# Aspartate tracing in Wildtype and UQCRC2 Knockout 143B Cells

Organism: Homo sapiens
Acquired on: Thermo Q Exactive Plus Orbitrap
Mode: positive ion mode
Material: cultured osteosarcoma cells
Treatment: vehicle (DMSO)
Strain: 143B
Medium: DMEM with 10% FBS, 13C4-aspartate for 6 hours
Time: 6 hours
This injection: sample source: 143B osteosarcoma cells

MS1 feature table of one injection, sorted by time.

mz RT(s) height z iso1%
270.148 13 2.9e4 - -
125.082 13 2.6e4 - -
384.222 15 4.1e4 - -
167.118 15 3.4e4 - -
214.180 15 2.7e4 - -
220.169 16 3.8e4 - -
134.060 16 3.6e4 - -
396.331 16 3.2e4 - -
121.101 16 2.8e4 - -
902.814 18 4.4e4 - -
75.103 18 3.4e4 - -
892.538 18 3.2e4 - -
173.128 18 2.7e4 - -
565.353 20 4.7e4 2 60
185.128 22 3.9e4 - -
139.087 22 3.8e4 - -
76.076 22 3.3e4 - -
129.066 22 2.7e4 - -
134.096 22 2.7e4 - -
103.956 23 1.3e5 - -
183.075 23 5.1e4 - -
137.096 23 4.4e4 - -
165.102 23 3.7e4 - -
242.175 23 3.3e4 - -
155.118 23 3.1e4 - -
174.149 23 2.8e4 - -
193.002 25 5.3e4 - -
148.133 25 3.9e4 - -
499.313 25 3.8e4 - -
185.082 25 3.8e4 - -
143.081 25 3.6e4 - -
160.097 25 3.3e4 - -
162.091 25 2.8e4 - -
132.065 26 3.3e4 - -
892.539 28 3.0e4 - -
143.040 28 2.8e4 - -
134.071 29 3.7e4 - -
92.071 29 3.5e4 - -
151.075 29 3.3e4 - -
198.112 29 2.9e4 - -
853.802 29 2.6e4 - -
207.017 31 8.4e4 - -
241.170 31 4.8e4 - -
930.844 31 3.2e4 - -
458.383 32 3.5e4 - -
209.013 32 3.3e4 - -
173.154 32 3.0e4 - -
209.107 34 7.8e4 - -
214.142 34 4.8e4 - -
156.981 34 4.3e4 - -
187.107 34 3.2e4 - -
195.088 34 2.9e4 - -
178.086 34 2.8e4 - -
183.075 35 5.4e4 - -
165.991 35 4.5e4 - -
215.143 35 4.0e4 - -
127.112 35 4.0e4 - -
138.055 35 4.0e4 - -
181.170 35 3.4e4 - -
672.409 35 3.3e4 - -
210.028 36 4.0e4 - -
163.123 36 3.2e4 - -
101.071 36 2.8e4 - -
121.065 38 4.1e4 - -
90.055 38 3.1e4 - -
220.133 39 3.5e4 - -
308.091 39 3.5e4 - -
177.127 39 3.3e4 - -
380.336 39 3.0e4 - -
171.156 41 5.7e4 - -
82.014 41 3.9e4 - -
92.071 41 3.9e4 - -
164.136 41 3.8e4 - -
252.144 41 3.2e4 - -
88.079 42 5.4e4 - -
141.983 42 4.6e4 - -
213.123 42 4.5e4 - -
125.096 42 3.6e4 - -
74.102 44 4.0e4 - -
304.175 44 3.8e4 - -
82.066 44 3.7e4 - -
488.394 44 3.2e4 - -
212.087 45 8.3e4 - -
173.156 45 3.6e4 - -
264.195 45 3.4e4 - -
298.186 45 3.2e4 - -
138.128 45 2.8e4 - -
253.216 47 4.2e4 - -
185.128 47 4.1e4 - -
267.144 47 3.6e4 - -
159.157 47 3.6e4 - -
268.175 47 3.2e4 - -
851.787 47 3.2e4 - -
104.037 47 3.2e4 - -
114.066 48 4.0e4 - -
615.454 48 3.5e4 - -
242.175 48 3.3e4 - -
149.074 48 3.3e4 - -
105.954 48 3.1e4 - -
98.072 48 2.9e4 - -
280.096 50 1.6e5 - -
256.169 50 1.2e5 - -
452.279 50 4.6e4 - -
163.123 50 3.1e4 - -
176.093 51 4.4e4 - -
305.157 51 3.5e4 - -
296.170 51 3.5e4 - -
339.264 51 3.4e4 - -
137.025 51 3.4e4 - -
340.196 51 3.4e4 - -
192.102 51 3.0e4 - -
222.185 51 2.9e4 - -
267.195 51 2.7e4 - -
282.191 54 4.3e4 - -
178.159 54 3.8e4 - -
146.154 54 3.7e4 - -
543.339 55 4.3e4 - -
132.066 55 3.0e4 - -
271.226 55 2.9e4 - -
796.735 57 2.7e4 - -
327.201 58 5.2e4 - -
458.383 58 4.4e4 - -
304.175 58 3.6e4 - -
165.091 58 3.4e4 - -
282.279 58 3.3e4 - -
214.180 58 3.3e4 - -
470.420 58 2.6e4 - -
235.080 60 5.1e4 - -
545.460 60 4.8e4 - -
220.133 60 4.0e4 - -
162.091 60 3.8e4 - -
103.131 60 3.4e4 - -
187.107 60 3.1e4 - -
115.112 61 3.5e4 - -
587.366 61 3.4e4 - -
148.097 61 2.5e4 - -
161.132 63 3.7e4 - -
836.767 63 2.7e4 - -
445.164 64 4.8e4 - -
396.331 64 4.0e4 - -
177.127 64 2.9e4 - -
185.082 66 4.1e4 - -
144.102 66 3.5e4 - -
178.086 66 2.7e4 - -
74.099 67 9.8e4 - -
171.157 67 6.5e4 - -
488.394 67 4.5e4 - -
279.231 67 4.3e4 - -
124.039 67 4.0e4 - -
251.070 67 3.7e4 - -
206.117 67 3.1e4 - -
222.149 69 3.8e4 - -
364.227 69 3.7e4 - -
132.065 69 3.5e4 - -
186.149 69 3.3e4 - -
709.514 69 3.0e4 - -
220.169 70 3.8e4 - -
295.226 70 3.5e4 - -
214.253 70 3.5e4 - -
128.954 70 3.4e4 - -
304.175 70 3.4e4 - -
129.070 70 3.4e4 - -
537.165 70 3.3e4 - -
242.284 72 4.7e4 - -
565.352 72 3.7e4 - -
206.154 72 3.5e4 - -
227.175 72 3.5e4 - -
149.074 73 5.2e4 - -
130.163 73 5.1e4 - -
822.752 73 4.5e4 - -
249.185 73 3.5e4 - -
149.013 73 3.4e4 - -
203.121 74 1.4e5 - -
435.166 74 1.0e5 - -
147.055 74 4.6e4 - -
458.383 74 4.3e4 - -
107.086 74 3.9e4 - -
165.139 74 3.5e4 - -
470.420 74 3.5e4 - -
499.313 74 3.4e4 - -
408.243 76 5.4e4 - -
180.138 76 4.5e4 - -
384.221 76 4.1e4 - -
440.357 76 3.9e4 - -
270.214 76 3.5e4 - -
389.177 76 3.2e4 - -
179.118 76 3.2e4 - -
103.131 76 2.8e4 - -
220.206 76 2.5e4 - -
423.182 77 5.0e4 - -
127.112 77 3.4e4 - -
616.461 77 3.2e4 - -
141.983 77 3.0e4 - -
364.342 77 2.8e4 - -
183.075 79 5.3e4 - -
208.133 79 4.3e4 - -
285.200 79 4.2e4 - -
114.055 79 3.7e4 - -
159.157 79 3.5e4 - -
892.539 79 3.0e4 - -
125.082 79 2.9e4 - -
202.122 80 4.4e4 - -
233.914 80 3.9e4 - -
430.277 82 9.0e4 - -
577.519 83 2.7e5 1 48
385.273 83 2.1e5 - -
836.544 83 1.9e5 1 55
885.547 83 1.5e5 - -
762.528 83 1.4e5 - -
603.534 83 1.2e5 - -
812.544 83 6.8e4 - -
838.559 85 2.6e5 1 50
339.289 85 2.4e5 - -
887.563 85 2.0e5 - -
475.297 85 1.9e5 - -
840.573 85 1.9e5 1 46
350.206 85 1.7e5 2 51
788.545 85 1.6e5 - -
369.351 85 1.5e5 - -
536.503 85 1.4e5 - -
313.273 85 1.4e5 - -
492.323 85 1.3e5 - -
599.503 85 1.2e5 - -
518.493 85 1.2e5 - -
84.284 85 1.2e5 - -
487.297 85 1.2e5 - -
344.624 85 1.1e5 - -
814.559 85 9.1e4 - -
121.029 85 8.1e4 - -
431.384 85 7.5e4 - -
504.323 86 2.7e5 1 35
880.584 86 2.5e5 1 53
300.199 86 2.4e5 - -
740.522 86 2.3e5 1 42
81.394 86 2.2e5 - -
882.599 86 1.8e5 1 48
84.620 86 1.8e5 - -
764.521 86 1.8e5 1 51
878.570 86 1.6e5 - -
89.618 86 1.5e5 - -
828.553 86 1.3e5 - -
464.373 86 1.3e5 - -
716.522 86 1.1e5 - -
334.478 86 1.0e5 - -
777.561 86 8.1e4 - -
774.541 86 6.3e4 - -
678.506 88 2.7e5 1 54
778.537 88 2.4e5 1 49
86.952 88 2.2e5 - -
790.571 88 2.0e5 1 55
822.598 88 1.6e5 - -
478.352 88 1.3e5 - -
87.511 88 1.3e5 - -
84.396 88 1.3e5 - -
790.535 88 1.1e5 - -
167.034 88 1.1e5 - -
92.509 88 1.1e5 - -
738.543 88 1.1e5 - -
245.165 88 1.1e5 - -
78.503 88 1.1e5 - -
852.554 88 1.0e5 - -
89.730 88 8.8e4 - -
92.620 88 6.6e4 - -
86.728 88 6.1e4 - -
860.615 89 2.7e5 1 63
820.583 89 1.6e5 1 60
818.568 89 1.4e5 - -
692.522 89 1.3e5 1 66
89.954 89 1.2e5 - -
322.194 89 1.2e5 - -
884.614 89 1.2e5 - -
87.063 89 1.0e5 - -
886.629 89 9.2e4 - -
722.510 89 7.5e4 - -
400.243 89 7.1e4 - -
89.842 90 2.4e5 - -
776.555 90 1.7e5 - -
377.263 90 1.7e5 - -
742.537 90 1.6e5 - -
728.522 90 1.5e5 - -
764.558 90 1.3e5 - -
816.587 90 8.9e4 - -
675.543 92 2.5e5 1 37
798.597 92 2.2e5 1 55
87.176 92 2.1e5 - -
778.574 92 1.8e5 1 56
81.506 92 1.7e5 - -
84.397 92 1.6e5 - -
664.527 92 1.3e5 - -
85.398 92 1.2e5 - -
125.000 92 1.2e5 - -
87.287 92 1.1e5 - -
823.602 92 8.8e4 - -
92.733 92 8.0e4 - -
92.957 92 6.1e4 - -
742.574 93 2.3e5 1 74
780.589 93 2.1e5 1 47
782.603 93 1.8e5 1 47
90.066 93 1.6e5 - -
78.504 93 1.5e5 - -
78.174 93 1.4e5 - -
689.559 93 1.4e5 - -
84.732 93 1.2e5 - -
730.573 93 9.6e4 - -
82.952 93 9.2e4 - -
729.590 93 8.9e4 - -
90.178 93 8.8e4 - -
890.660 93 7.8e4 - -
888.645 93 7.0e4 - -
79.841 93 6.5e4 - -
82.732 93 6.1e4 - -
78.615 93 5.7e4 - -
824.613 95 1.1e5 1 60
190.144 95 1.0e5 - -
450.352 95 9.0e4 - -
806.602 95 8.4e4 - -
88.289 95 8.2e4 - -
78.286 95 7.1e4 - -
86.006 95 7.1e4 - -
732.587 96 2.6e5 1 47
87.511 96 2.3e5 - -
690.541 96 2.1e5 1 39
81.730 96 8.7e4 - -
544.340 96 7.5e4 - -
717.590 96 7.1e4 - -
808.617 96 6.2e4 - -
864.646 98 2.7e5 1 54
800.615 98 2.5e5 1 63
81.618 98 2.1e5 - -
825.654 98 1.5e5 - -
87.623 98 9.1e4 - -
287.149 98 8.0e4 - -
848.651 98 7.9e4 - -
190.107 98 7.9e4 - -
243.684 99 2.1e5 - -
82.956 99 1.8e5 - -
812.670 99 1.3e5 - -
83.067 99 7.8e4 - -
88.513 99 5.7e4 - -
449.348 100 2.4e5 - -
749.585 100 1.5e5 - -
343.199 100 1.2e5 - -
505.411 100 8.3e4 - -
508.376 100 7.1e4 - -
308.279 100 6.9e4 - -
759.606 100 6.6e4 - -
340.393 100 6.3e4 - -
80.065 100 5.8e4 - -
522.355 102 2.3e5 1 38
332.206 102 1.7e5 - -
840.642 102 1.5e5 1 50
731.606 102 1.5e5 - -
348.201 102 1.4e5 - -
799.636 102 9.7e4 - -
219.185 102 6.7e4 - -
474.233 102 6.4e4 - -
267.195 102 6.2e4 - -
128.143 102 6.0e4 - -
98.097 102 5.9e4 - -
345.275 102 5.7e4 - -
105.045 102 5.1e4 - -
824.650 103 2.4e5 - -
785.650 103 1.1e5 - -
422.320 103 9.8e4 - -
107.086 103 7.1e4 - -
850.666 103 7.0e4 - -
159.065 105 1.6e5 - -
749.621 105 1.5e5 - -
87.624 105 1.0e5 - -
359.164 105 9.2e4 - -
734.601 105 8.4e4 - -
892.676 105 6.2e4 - -
799.668 105 6.2e4 - -
482.360 106 1.1e5 - -
288.253 106 9.2e4 - -
155.107 106 7.7e4 - -
157.133 106 6.3e4 - -
367.132 108 1.0e5 - -
192.138 108 9.3e4 - -
786.658 108 7.7e4 - -
842.660 108 6.8e4 - -
125.096 108 6.6e4 - -
156.050 108 6.1e4 - -
114.063 109 7.1e4 - -
174.112 109 6.3e4 - -
480.345 109 5.3e4 - -
817.648 109 5.0e4 - -
300.217 111 2.4e5 - -
811.666 111 2.3e5 - -
228.196 111 2.0e5 - -
331.204 111 1.2e5 - -
121.101 111 1.1e5 - -
111.081 111 1.0e5 - -
195.138 111 1.0e5 - -
219.123 111 9.4e4 - -
271.178 111 9.4e4 - -
426.270 111 9.2e4 - -
279.232 111 7.5e4 - -
135.117 111 6.3e4 - -
151.112 111 5.9e4 - -
